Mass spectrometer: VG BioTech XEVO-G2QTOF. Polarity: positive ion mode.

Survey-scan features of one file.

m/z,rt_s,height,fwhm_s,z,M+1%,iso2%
405.273,344,2.3e2,6,-,-,-
157.105,344,4.0e1,5,-,-,-
532.209,348,3.9e2,7,-,-,-
1090.506,352,2.7e2,3,-,-,-
433.232,352,2.4e2,5,-,-,-
451.251,352,2.4e2,3,1,46,-
283.174,352,1.6e2,6,-,-,-
169.085,352,1.0e3,2,-,-,-
433.244,352,2.3e2,3,-,-,-
1151.487,352,3.4e1,3,-,-,-
1005.518,363,2.9e2,2,-,-,-
405.274,403,1.6e2,3,-,-,-
423.293,403,4.7e2,3,-,-,-
424.290,403,2.2e2,3,-,-,-
169.085,414,1.1e3,7,-,-,-
147.931,680,1.8e2,7,-,-,-
607.292,684,4.3e3,4,1,39,-
1215.579,684,2.3e2,4,-,-,-
142.121,766,1.2e2,3,-,-,-
141.959,784,2.6e2,11,-,-,-
97.968,789,1.4e2,11,-,-,-
